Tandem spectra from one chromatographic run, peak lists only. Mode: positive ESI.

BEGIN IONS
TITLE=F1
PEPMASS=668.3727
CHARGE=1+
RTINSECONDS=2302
264.2677 8
280.1146 4
336.1799 4
337.1820 4
510.1871 16
511.1904 26
566.2515 6
567.2516 13
622.3109 11
623.3145 100
END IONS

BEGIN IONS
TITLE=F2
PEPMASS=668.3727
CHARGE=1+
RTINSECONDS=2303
339.4091 6
380.0148 6
458.3064 6
483.4372 8
569.6823 8
570.6458 10
607.1755 7
622.3513 15
623.4533 100
650.5468 16
END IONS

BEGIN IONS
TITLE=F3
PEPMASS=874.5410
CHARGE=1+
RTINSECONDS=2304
689.5194 100
733.6271 14
776.4369 7
787.4463 37
813.7610 8
830.9452 6
831.6255 10
856.5846 88
857.6406 10
874.5437 31
END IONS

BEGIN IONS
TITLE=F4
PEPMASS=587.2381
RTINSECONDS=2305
211.1880 16
212.1926 6
213.1862 4
340.0615 5
341.0423 2
341.9598 12
568.2697 6
569.4197 35
570.2081 100
END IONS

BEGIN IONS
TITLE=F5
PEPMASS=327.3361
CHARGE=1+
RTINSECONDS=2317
98.9840 100
109.1011 5
153.0687 11
174.9919 21
224.9765 4
229.0992 7
233.0356 18
251.0464 9
266.9863 7
271.9830 4
END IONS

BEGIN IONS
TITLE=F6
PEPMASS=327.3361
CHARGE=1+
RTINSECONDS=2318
175.0001 5
195.1180 5
215.0939 6
245.2837 5
250.9178 100
253.3103 7
267.1615 11
281.2668 20
309.2269 31
310.2475 9
END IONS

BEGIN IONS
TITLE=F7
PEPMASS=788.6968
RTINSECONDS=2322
184.0440 19
435.4174 100
504.2247 3
603.5770 10
647.5137 25
665.5793 6
712.6017 7
730.6903 5
745.4962 6
770.6047 21
END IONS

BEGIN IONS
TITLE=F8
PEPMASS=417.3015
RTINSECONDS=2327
170.0529 10
205.9920 24
212.2435 3
214.1840 4
278.2193 5
334.2049 55
399.2798 3
400.2424 100
401.1465 3
417.3025 49
END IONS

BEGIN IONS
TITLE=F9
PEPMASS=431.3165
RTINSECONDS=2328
170.0661 10
206.0139 23
208.9220 7
226.2114 4
292.3269 4
318.9507 26
320.8795 51
348.2639 60
414.2839 100
415.0332 4
END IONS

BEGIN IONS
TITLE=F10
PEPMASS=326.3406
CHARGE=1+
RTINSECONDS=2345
153.0697 2
224.9794 1
228.0921 1
229.1002 1
233.0359 3
251.0465 1
266.9890 1
326.3411 100
END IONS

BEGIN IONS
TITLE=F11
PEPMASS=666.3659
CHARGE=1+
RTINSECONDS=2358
215.1426 3
223.0514 4
271.2052 7
279.1140 10
335.1763 10
433.1529 6
453.1216 9
509.1847 41
565.2466 12
621.3095 100
END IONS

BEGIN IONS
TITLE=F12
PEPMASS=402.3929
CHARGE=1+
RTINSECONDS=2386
168.1846 29
243.1731 17
273.2781 24
283.2689 78
311.2979 26
339.1777 16
357.0363 26
366.3681 55
384.2666 100
385.3080 31
END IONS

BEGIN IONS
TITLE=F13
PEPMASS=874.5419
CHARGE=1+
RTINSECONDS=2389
120.9656 21
184.0728 35
207.9974 76
227.2003 15
255.2308 30
283.2615 28
311.2930 19
671.4949 15
689.5088 100
787.4911 8
END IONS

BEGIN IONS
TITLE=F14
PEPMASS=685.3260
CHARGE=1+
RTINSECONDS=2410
341.9825 11
356.1360 17
429.1614 66
430.0667 100
437.2937 20
448.2539 14
467.4663 12
639.6563 10
655.3032 21
667.5627 21
END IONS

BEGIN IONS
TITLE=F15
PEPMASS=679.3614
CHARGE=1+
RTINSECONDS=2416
541.3951 58
561.5431 48
594.0858 62
598.6918 44
605.2607 80
617.1483 53
636.0671 87
660.9873 100
661.6531 61
662.6341 99
END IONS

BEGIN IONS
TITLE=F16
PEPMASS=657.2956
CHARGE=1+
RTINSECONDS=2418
242.0367 26
255.1826 24
274.1494 75
292.1506 100
369.4299 34
373.1983 33
454.1091 27
555.3091 34
571.3502 23
640.1716 37
END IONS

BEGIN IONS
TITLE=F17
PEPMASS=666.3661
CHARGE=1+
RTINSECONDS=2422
215.1428 4
223.0512 7
271.2051 8
279.1138 11
335.1760 10
433.1524 8
453.1213 10
509.1843 43
565.2464 11
621.3091 100
END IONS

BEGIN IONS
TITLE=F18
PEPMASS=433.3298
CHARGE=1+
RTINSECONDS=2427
85.0597 36
99.1008 17
127.0153 91
141.0686 84
275.1744 80
289.0503 100
293.1956 60
307.2159 37
320.8833 76
322.9464 62
END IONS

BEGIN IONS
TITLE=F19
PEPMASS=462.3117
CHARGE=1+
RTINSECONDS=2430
125.0213 4
179.0713 5
206.9954 14
220.0070 33
236.1534 7
254.2082 38
256.2305 100
257.1792 2
444.3011 41
445.2491 11
END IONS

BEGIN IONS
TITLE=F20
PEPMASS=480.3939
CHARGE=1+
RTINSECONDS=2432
123.0809 4
124.0340 4
128.9534 11
149.0233 6
174.1485 21
309.0340 4
326.2121 4
372.9272 4
441.4409 4
480.4007 100
END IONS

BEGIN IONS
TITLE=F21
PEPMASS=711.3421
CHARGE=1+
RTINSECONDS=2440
308.7227 61
415.2395 41
530.6230 42
591.4482 45
612.4136 42
613.7230 66
626.3591 47
666.5151 60
692.6310 76
693.6366 100
END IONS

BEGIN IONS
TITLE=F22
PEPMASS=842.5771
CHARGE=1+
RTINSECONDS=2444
657.6027 34
662.5088 50
670.5692 92
701.7537 28
702.6006 50
782.6790 17
783.6317 28
799.4702 32
806.8685 15
824.5905 100
END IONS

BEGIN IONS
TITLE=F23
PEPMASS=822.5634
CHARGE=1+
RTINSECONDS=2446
183.9308 19
368.1405 4
496.3398 4
586.4042 20
604.3838 8
681.5233 9
763.5491 14
766.5327 8
779.5002 6
804.5203 100
END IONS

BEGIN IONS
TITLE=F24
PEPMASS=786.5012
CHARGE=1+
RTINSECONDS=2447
184.0319 13
350.2256 6
568.3578 16
645.5533 21
663.4951 9
688.6805 4
727.6384 5
743.5369 24
768.5292 100
786.4945 85
END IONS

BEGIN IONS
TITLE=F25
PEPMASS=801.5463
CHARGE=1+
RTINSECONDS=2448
184.0783 88
392.7731 18
532.5459 16
648.8508 15
703.4841 14
741.7130 18
742.7496 20
745.2234 16
757.4651 15
783.5125 100
END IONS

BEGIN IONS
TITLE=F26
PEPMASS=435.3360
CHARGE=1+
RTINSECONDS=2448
98.9840 100
154.1221 14
171.1487 12
208.9528 3
210.9493 13
212.9467 5
END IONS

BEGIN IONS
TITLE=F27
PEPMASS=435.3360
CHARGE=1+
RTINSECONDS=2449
141.0546 13
210.9538 13
276.0970 19
290.2735 14
291.1509 16
320.9021 33
322.9303 100
324.9750 31
417.3328 19
418.4677 15
END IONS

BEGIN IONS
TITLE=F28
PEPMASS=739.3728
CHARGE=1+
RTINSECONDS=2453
314.2422 17
375.2608 100
597.3750 29
598.7675 26
615.5120 26
641.7073 17
657.5851 26
694.4803 27
720.6057 52
721.7314 19
END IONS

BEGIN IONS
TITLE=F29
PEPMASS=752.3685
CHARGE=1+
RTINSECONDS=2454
184.0152 46
342.2775 23
359.2025 17
610.5961 100
611.5438 34
653.6040 64
654.6926 41
667.0298 15
709.5125 15
733.8066 44
END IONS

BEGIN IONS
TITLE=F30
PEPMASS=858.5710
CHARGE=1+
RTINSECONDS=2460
207.9119 11
651.6619 10
671.6251 4
672.5304 9
673.5475 100
691.6943 3
760.6351 12
771.4707 41
772.4861 4
840.6200 7
END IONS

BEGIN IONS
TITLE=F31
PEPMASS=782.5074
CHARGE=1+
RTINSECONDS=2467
184.0247 2
219.0989 5
260.0943 38
303.1321 7
346.1352 39
564.2970 100
641.6128 5
723.5231 5
764.5675 5
END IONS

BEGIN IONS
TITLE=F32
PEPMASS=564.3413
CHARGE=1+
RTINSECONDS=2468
219.1739 100
260.1639 33
346.1754 29
END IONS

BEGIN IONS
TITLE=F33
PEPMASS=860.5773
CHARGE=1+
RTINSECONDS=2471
509.2782 13
511.2097 19
653.6762 20
673.5281 12
674.8411 16
675.5845 100
762.6490 52
773.5715 41
817.6442 23
842.5750 36
END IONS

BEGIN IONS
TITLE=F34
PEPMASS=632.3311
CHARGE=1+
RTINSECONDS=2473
163.1339 59
285.1183 15
321.2751 10
349.4106 16
370.1862 9
464.1816 14
546.8573 7
558.5375 7
573.6506 20
576.3854 100
END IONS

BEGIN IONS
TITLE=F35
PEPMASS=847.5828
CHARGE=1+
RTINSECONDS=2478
552.4325 34
565.2919 33
566.3113 30
634.3657 30
706.5693 45
724.6011 37
770.5116 38
788.5242 54
804.5055 100
829.4446 65
END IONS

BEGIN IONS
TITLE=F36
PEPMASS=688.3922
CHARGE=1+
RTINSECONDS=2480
349.2306 43
381.2504 41
405.3701 45
433.1501 100
628.4877 57
632.4371 91
645.5920 65
655.4834 40
670.7410 65
679.4814 75
END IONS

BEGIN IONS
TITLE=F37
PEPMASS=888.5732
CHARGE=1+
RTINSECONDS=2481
455.4381 19
703.5902 56
801.5861 100
803.2728 21
814.5697 27
829.7550 67
870.6219 34
871.4491 27
879.1173 29
879.8018 29
END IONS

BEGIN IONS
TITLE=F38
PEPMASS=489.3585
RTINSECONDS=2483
206.0340 5
208.0630 8
294.3451 2
350.3581 35
351.3139 3
388.3130 8
406.3109 24
471.4003 67
472.3565 100
473.3642 14
END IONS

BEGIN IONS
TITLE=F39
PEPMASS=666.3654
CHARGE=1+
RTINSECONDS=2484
215.1427 3
223.0511 4
271.2050 7
279.1139 11
335.1760 10
433.1524 8
453.1212 10
509.1844 44
565.2465 11
621.3091 100
END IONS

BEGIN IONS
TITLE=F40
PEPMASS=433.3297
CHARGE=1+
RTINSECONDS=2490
99.0442 9
127.0459 43
141.0497 47
148.9350 6
275.0608 91
289.0714 100
293.1265 15
307.2605 13
320.8611 30
322.9617 22
END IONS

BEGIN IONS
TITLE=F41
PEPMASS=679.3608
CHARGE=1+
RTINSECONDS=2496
304.2347 40
321.2715 39
322.2399 60
340.0583 100
341.0541 39
507.4640 56
581.4576 60
594.0823 47
661.6230 40
662.4641 61
END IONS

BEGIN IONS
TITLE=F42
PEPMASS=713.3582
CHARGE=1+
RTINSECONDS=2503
519.9871 32
546.6984 31
571.5356 35
615.6920 28
628.2527 49
642.4722 35
649.6625 32
650.3843 100
670.0641 39
694.5856 35
END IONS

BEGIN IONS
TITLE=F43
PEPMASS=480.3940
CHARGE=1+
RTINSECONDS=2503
104.0073 1
128.9528 2
149.0236 1
156.1378 1
174.1483 12
196.1307 2
330.7367 1
339.2877 1
362.2130 1
480.4008 100
END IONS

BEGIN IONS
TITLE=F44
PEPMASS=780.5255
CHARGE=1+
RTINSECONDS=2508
121.0308 5
123.8340 5
141.1785 5
184.0729 100
217.9261 5
313.2728 8
339.2881 12
393.2988 8
603.1541 5
639.4965 26
END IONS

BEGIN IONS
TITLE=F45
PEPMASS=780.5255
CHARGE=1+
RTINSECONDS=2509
184.0839 9
562.3553 5
639.5261 100
641.0167 5
682.6125 6
724.4238 10
734.4042 4
735.5647 8
737.4493 10
762.5709 17
END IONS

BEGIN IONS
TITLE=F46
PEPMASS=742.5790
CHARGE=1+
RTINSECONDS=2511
524.2441 8
562.5606 3
601.5908 100
644.4596 4
657.2577 3
679.2740 7
682.5486 4
697.4304 5
724.4626 32
726.4996 2
END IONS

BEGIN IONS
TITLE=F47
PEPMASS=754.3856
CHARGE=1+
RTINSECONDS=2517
184.0526 48
457.4111 18
633.7822 36
655.5977 100
656.5267 68
695.7441 27
721.4739 19
723.6473 22
735.8004 32
736.5640 52
END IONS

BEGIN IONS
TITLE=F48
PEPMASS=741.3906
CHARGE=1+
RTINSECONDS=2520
437.3334 10
444.8790 9
459.3730 11
643.2634 14
678.0548 21
680.3666 14
681.4999 100
682.5485 32
722.6384 17
723.5714 11
END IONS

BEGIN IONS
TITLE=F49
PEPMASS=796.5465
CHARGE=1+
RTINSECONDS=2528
184.0038 100
496.4453 3
540.3692 2
613.6274 4
655.6873 3
737.5808 11
END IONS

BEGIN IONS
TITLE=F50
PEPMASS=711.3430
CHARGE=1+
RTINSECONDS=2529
264.2150 37
427.1579 22
530.5743 26
531.7635 21
551.1510 33
627.0359 24
674.6976 20
692.5704 53
693.5072 38
694.4268 100
END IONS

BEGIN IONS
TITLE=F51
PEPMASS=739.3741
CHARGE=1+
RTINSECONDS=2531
433.2351 21
604.6505 21
633.6645 28
663.5693 28
680.5695 100
683.4393 21
693.6019 41
695.6879 19
720.5454 28
721.6079 35
END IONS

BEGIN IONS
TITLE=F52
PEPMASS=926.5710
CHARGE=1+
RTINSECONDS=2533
124.9367 3
142.9479 5
283.0181 6
286.9904 5
509.2024 25
510.2070 3
511.2173 16
666.5131 8
737.5148 3
839.4562 100
END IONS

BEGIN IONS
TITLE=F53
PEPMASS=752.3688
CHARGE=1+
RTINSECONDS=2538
359.4084 28
479.3651 20
497.4937 20
653.4313 100
654.6241 28
665.3329 30
692.4908 19
709.6144 25
733.7640 62
734.5012 37
END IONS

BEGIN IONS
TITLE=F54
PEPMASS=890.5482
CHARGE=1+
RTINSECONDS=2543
341.3582 4
485.2755 7
513.3324 4
651.5449 100
705.5864 4
749.6499 5
792.6260 11
803.6216 12
872.5448 4
END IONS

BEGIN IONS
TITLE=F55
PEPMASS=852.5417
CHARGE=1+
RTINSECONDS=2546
183.9733 63
649.5344 5
666.5759 7
667.6084 100
747.6766 8
754.4956 4
765.4666 32
767.5574 3
821.1122 3
834.5613 29
END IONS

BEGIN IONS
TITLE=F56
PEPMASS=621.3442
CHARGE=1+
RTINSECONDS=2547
161.0143 3
224.9898 9
229.0869 5
238.9893 8
337.1629 9
351.2055 3
415.1596 57
509.1978 3
565.2415 16
621.3412 100
END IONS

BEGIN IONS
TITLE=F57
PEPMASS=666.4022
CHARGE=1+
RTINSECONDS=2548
215.1429 4
223.0511 4
271.2054 8
279.1140 9
335.1763 11
433.1527 6
453.1215 8
509.1847 44
565.2463 12
621.3094 100
END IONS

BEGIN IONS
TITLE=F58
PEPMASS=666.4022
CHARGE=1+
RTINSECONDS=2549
296.3006 4
307.2760 4
309.2479 5
383.2783 5
385.3490 6
560.6525 3
577.5743 4
621.2864 100
621.9258 4
630.5401 6
END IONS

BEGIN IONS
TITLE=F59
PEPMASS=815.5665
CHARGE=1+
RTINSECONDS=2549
184.0729 70
195.0355 24
198.9737 59
369.2130 21
465.2351 97
487.2175 82
509.2007 91
545.2357 100
563.2424 62
621.3381 51
END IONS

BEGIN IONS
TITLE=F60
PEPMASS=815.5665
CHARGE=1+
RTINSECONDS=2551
465.2860 84
487.2455 54
509.3977 44
609.4202 43
661.6669 42
674.6174 80
691.5443 79
717.6129 100
728.5802 58
797.5436 76
END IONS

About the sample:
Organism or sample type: Mus musculus
Mass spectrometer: LTQ Orbitrap Velos
Study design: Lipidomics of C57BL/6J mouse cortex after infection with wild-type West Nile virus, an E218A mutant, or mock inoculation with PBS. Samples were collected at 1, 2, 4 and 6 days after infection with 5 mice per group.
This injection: time: 1 days; material: brain cortex; method: LC-MS/MS lipidomics, positive mode, C18 150 mm; treatment: mock (PBS); extract: MPLEx chloroform/methanol, lipid phase; strain: C57BL/6J
Title: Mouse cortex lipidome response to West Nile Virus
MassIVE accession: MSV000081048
